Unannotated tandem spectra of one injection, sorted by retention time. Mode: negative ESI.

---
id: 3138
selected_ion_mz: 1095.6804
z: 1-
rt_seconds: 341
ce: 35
x: [1059.7046, 573.8282, 432.2243, 404.9023, 364.7841, 336.2369, 266.8010, 213.2047, 125.8898]
intensity: [100, 33, 29, 30, 35, 32, 27, 26, 20]

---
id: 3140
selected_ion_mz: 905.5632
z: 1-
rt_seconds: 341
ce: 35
x: [829.4615, 766.3454, 543.6612, 182.8487, 158.9747, 157.1540, 142.9639, 100.9330]
intensity: [76, 66, 68, 56, 99, 53, 49, 100]

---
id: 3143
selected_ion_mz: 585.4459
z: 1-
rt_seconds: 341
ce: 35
x: [284.0987, 173.4086, 173.3993, 139.6852, 125.5335, 86.8500, 76.2249, 74.7462]
intensity: [10, 100, 24, 8, 7, 7, 10, 7]

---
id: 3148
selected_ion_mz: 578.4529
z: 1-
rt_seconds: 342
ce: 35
x: [578.4539, 565.4832, 542.4775, 369.0844, 298.2372, 246.3012, 243.1959, 197.1897, 193.9805, 76.8716]
intensity: [39, 6, 100, 6, 7, 7, 7, 11, 6, 6]

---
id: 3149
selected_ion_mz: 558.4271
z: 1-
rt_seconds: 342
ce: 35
x: [558.4273, 522.4515, 490.2768, 402.1313, 298.7382, 298.7097]
intensity: [63, 100, 34, 37, 37, 41]

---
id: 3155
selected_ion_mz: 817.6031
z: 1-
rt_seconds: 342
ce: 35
x: [771.5973, 562.4568, 532.4464, 514.4350, 425.2719, 350.9312, 326.6557, 186.1232, 168.1131, 162.9171, 158.8750, 156.8444, 130.0867, 127.0021, 118.0404]
intensity: [100, 16, 35, 32, 5, 4, 4, 5, 8, 4, 3, 3, 9, 3, 3]

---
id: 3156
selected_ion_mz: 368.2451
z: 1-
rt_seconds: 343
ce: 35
x: [324.0917, 296.0970, 269.8292, 268.0657, 224.0759, 199.0447, 194.1345, 183.0493, 174.1751, 156.9977, 76.0112]
intensity: [100, 41, 13, 19, 53, 22, 12, 17, 12, 17, 10]

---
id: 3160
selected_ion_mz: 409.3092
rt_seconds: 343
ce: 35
x: [409.3093, 362.3445, 206.0682, 190.7872, 165.0812, 163.1902, 162.0476]
intensity: [100, 6, 7, 7, 6, 6, 6]

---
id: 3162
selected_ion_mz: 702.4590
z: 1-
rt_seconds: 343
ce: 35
x: [635.9766, 473.1706, 461.8521, 428.0136, 158.9757, 115.9207, 100.9337, 90.8970]
intensity: [29, 25, 29, 28, 100, 57, 90, 23]

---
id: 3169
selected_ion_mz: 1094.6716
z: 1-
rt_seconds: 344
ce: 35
x: [1059.6998, 983.3251, 779.7687, 337.2100, 321.2434, 234.2028, 208.8629, 207.2138, 198.7970, 174.0694, 164.0267, 130.0934, 115.1007]
intensity: [100, 85, 74, 75, 88, 59, 61, 73, 63, 65, 58, 47, 53]

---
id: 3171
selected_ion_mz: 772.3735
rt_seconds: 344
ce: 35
x: [726.4762, 594.3812, 467.4525, 462.2839, 252.8475, 233.2191, 220.1878, 205.9063, 192.9088, 188.7979, 187.1772, 158.9745, 156.9236, 115.9201, 106.9842, 106.9590, 100.9329]
intensity: [45, 100, 17, 57, 15, 14, 14, 13, 16, 15, 13, 41, 12, 21, 9, 11, 39]

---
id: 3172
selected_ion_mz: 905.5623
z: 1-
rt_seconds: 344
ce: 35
x: [592.4983, 294.7258, 250.9991, 244.7240, 236.8614, 178.1965, 158.9744, 115.9201, 114.1534, 100.9329]
intensity: [66, 64, 63, 59, 55, 64, 93, 79, 41, 100]

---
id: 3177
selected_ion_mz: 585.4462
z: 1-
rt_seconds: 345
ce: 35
x: [313.0186, 256.8004, 253.7974, 194.1835, 84.9561]
intensity: [100, 79, 82, 78, 88]

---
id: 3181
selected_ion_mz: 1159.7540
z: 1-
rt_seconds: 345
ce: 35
x: [1123.7854, 1079.7518, 901.6459, 813.4872, 630.3012, 581.5490, 528.8191, 341.2042, 164.8680, 160.9123, 148.9222]
intensity: [41, 100, 33, 29, 27, 32, 29, 25, 22, 22, 21]

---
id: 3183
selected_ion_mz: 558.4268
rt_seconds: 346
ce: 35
x: [451.3950, 403.0306, 402.9685, 350.8353, 317.3357, 275.3300, 256.0857, 236.2642, 223.9443, 223.2641, 207.2290]
intensity: [77, 100, 75, 92, 76, 70, 81, 73, 79, 82, 78]

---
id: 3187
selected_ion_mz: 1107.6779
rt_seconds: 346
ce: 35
x: [451.2412, 319.3047, 248.2823, 191.0288, 150.9868, 110.9562]
intensity: [100, 97, 94, 78, 82, 58]

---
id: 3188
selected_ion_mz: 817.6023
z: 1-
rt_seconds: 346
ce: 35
x: [771.5975, 562.4551, 532.4456, 514.4356, 404.0112, 382.1520, 310.7759, 255.1144, 245.0853, 168.1134, 145.8674, 142.1205, 130.0865, 114.0864, 90.8920]
intensity: [100, 11, 40, 35, 7, 6, 6, 5, 7, 9, 6, 5, 7, 4, 3]

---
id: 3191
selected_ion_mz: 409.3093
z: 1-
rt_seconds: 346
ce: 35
x: [409.3094, 391.2334, 316.2114, 253.0852, 69.0458]
intensity: [100, 5, 4, 3, 3]

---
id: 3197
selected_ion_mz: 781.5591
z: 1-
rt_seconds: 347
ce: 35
x: [781.5564, 745.5829, 520.4464, 516.9726, 502.4351, 391.2647, 297.8280, 261.3276, 214.8541, 168.1133, 150.0713, 146.8148, 136.8183, 122.1054, 112.8923]
intensity: [66, 100, 39, 13, 15, 12, 12, 12, 10, 12, 9, 11, 9, 11, 9]

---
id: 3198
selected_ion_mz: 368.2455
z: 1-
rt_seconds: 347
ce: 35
x: [365.0776, 327.8439, 326.2942, 324.0919, 296.0972, 268.0657, 224.0766, 199.0444, 189.8918, 122.1486, 122.1439]
intensity: [13, 13, 13, 100, 61, 27, 38, 32, 13, 14, 17]

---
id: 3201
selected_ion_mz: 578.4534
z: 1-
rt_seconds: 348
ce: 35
x: [578.4548, 542.4770, 373.2806, 269.2326, 154.8122, 145.0066, 121.0936, 111.9595, 110.0990, 77.9126]
intensity: [51, 100, 32, 33, 27, 31, 29, 27, 31, 26]

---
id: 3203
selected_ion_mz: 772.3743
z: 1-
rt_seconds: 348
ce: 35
x: [726.4764, 692.1110, 594.3807, 462.2850, 461.0367, 411.4028, 254.0992, 250.8328, 220.9851, 178.8222, 158.9745, 115.9202, 107.0114, 105.8792, 100.9330]
intensity: [55, 13, 100, 52, 13, 12, 12, 13, 11, 10, 46, 18, 7, 7, 37]

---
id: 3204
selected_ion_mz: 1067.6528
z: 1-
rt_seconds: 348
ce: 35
x: [1031.6761, 987.6451, 571.5393, 539.7015, 429.5052, 161.9564, 158.0882, 139.1601, 132.1767, 107.9779]
intensity: [100, 65, 56, 49, 40, 36, 35, 29, 36, 25]

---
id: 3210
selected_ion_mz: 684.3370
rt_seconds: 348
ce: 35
x: [638.4161, 506.3196, 505.3189, 249.8633, 229.8849, 120.1406, 117.9042, 112.9849, 98.8533]
intensity: [42, 77, 33, 22, 23, 23, 23, 100, 19]

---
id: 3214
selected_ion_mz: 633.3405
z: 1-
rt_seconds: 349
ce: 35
x: [625.4034, 580.6019, 558.3976, 515.1017, 138.8819, 106.0206, 78.9478]
intensity: [94, 97, 100, 95, 94, 91, 85]

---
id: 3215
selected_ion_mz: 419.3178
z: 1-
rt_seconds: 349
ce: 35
x: [357.2821, 333.6980, 221.7665, 165.1996, 148.9559, 147.0587, 89.0238, 80.9642]
intensity: [46, 18, 17, 16, 20, 18, 100, 16]

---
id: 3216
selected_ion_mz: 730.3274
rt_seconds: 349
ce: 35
x: [692.7151, 684.4366, 594.3856, 552.3387, 462.2877, 398.4355, 375.2392, 346.7918, 344.7448, 302.0114, 226.1544, 158.9756, 137.9407, 135.0559, 115.9208, 100.9335]
intensity: [10, 100, 58, 72, 92, 12, 13, 10, 11, 11, 11, 21, 11, 10, 20, 24]

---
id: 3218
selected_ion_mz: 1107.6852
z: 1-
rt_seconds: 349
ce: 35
x: [1072.2869, 1071.7068, 1027.6769, 936.2645, 551.6835, 178.1024, 127.9665]
intensity: [18, 100, 29, 21, 16, 16, 14]

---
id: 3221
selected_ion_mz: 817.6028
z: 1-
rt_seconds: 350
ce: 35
x: [771.5970, 532.4459, 456.6877, 390.7113, 318.6864, 267.8287, 153.8208, 144.9865, 122.0823, 100.1327, 93.0615]
intensity: [100, 35, 17, 14, 13, 14, 10, 11, 9, 7, 6]

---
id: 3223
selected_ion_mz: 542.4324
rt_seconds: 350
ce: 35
x: [538.8210, 439.8432, 424.8893, 274.8015, 213.0181]
intensity: [77, 100, 76, 80, 68]

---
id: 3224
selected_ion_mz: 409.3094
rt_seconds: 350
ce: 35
x: [409.3096, 391.2327, 232.4962, 173.4040, 161.6344, 144.8201, 85.7214]
intensity: [74, 15, 12, 100, 15, 14, 13]

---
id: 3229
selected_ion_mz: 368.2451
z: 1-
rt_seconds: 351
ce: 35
x: [342.2454, 324.0916, 308.0212, 296.0971, 292.8877, 268.0657, 266.0135, 224.0763, 199.0444, 185.1778, 183.0494, 170.9352, 122.0368, 78.8961, 69.0956]
intensity: [15, 100, 14, 66, 13, 28, 20, 41, 31, 16, 24, 13, 20, 14, 16]

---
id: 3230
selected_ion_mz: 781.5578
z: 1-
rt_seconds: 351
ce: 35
x: [745.5840, 508.5674, 301.3734, 254.3027, 122.0310, 98.0018]
intensity: [100, 33, 30, 33, 28, 17]

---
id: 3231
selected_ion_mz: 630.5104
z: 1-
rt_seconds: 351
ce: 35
x: [630.5120, 614.2933, 495.2318, 273.3396, 248.0365, 134.1081, 112.9315, 88.9471]
intensity: [100, 5, 5, 5, 4, 4, 5, 5]

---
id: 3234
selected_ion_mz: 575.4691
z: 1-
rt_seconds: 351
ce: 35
x: [575.4705, 303.2928, 254.2328, 154.0682, 134.1321, 133.9070, 124.9773, 122.0464, 79.9567]
intensity: [100, 3, 2, 3, 2, 2, 3, 3, 2]

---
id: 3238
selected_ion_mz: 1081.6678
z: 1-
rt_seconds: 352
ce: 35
x: [1045.6921, 1001.6705, 895.6409, 583.4669, 285.1158, 238.8288, 237.1184, 229.8336, 196.2099, 144.1074, 122.1152, 122.1105]
intensity: [100, 20, 14, 15, 14, 13, 13, 12, 11, 11, 10, 8]

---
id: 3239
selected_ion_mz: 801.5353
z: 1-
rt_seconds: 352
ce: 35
x: [708.8318, 696.9944, 482.0460, 385.0881, 355.7636, 239.9530, 223.0220, 204.0570, 161.1287, 154.9324, 112.9849, 88.0339]
intensity: [50, 53, 53, 58, 54, 52, 43, 46, 43, 42, 100, 22]

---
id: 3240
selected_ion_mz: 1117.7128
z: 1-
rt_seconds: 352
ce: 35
x: [1071.7075, 1027.6797, 989.0159, 684.5760, 537.3663, 526.2316, 462.7458, 430.2662, 402.8641, 374.9238, 137.9601, 126.9722, 115.1070]
intensity: [100, 47, 24, 20, 19, 24, 21, 19, 20, 24, 17, 13, 12]

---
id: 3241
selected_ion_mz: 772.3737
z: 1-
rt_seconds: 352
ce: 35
x: [726.4785, 707.9843, 660.0337, 594.3820, 462.2849, 400.3029, 375.2393, 372.1017, 243.1449, 158.9746, 115.9200, 115.0532, 100.9331, 93.0069, 85.9683]
intensity: [65, 24, 20, 100, 82, 17, 19, 16, 16, 68, 17, 12, 36, 8, 7]

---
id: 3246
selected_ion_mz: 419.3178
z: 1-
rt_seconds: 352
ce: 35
x: [357.2819, 148.9560, 122.0848, 89.0238]
intensity: [50, 25, 18, 100]

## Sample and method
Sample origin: Homo sapiens
MS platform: Obitrap ID-X Tribrid
Time: 219 days post-mortem
Material: tibial bone
Method: HILIC, negative ESI, metabolomics
Decomposition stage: Skeletonised
Clinical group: deceased body donor
Data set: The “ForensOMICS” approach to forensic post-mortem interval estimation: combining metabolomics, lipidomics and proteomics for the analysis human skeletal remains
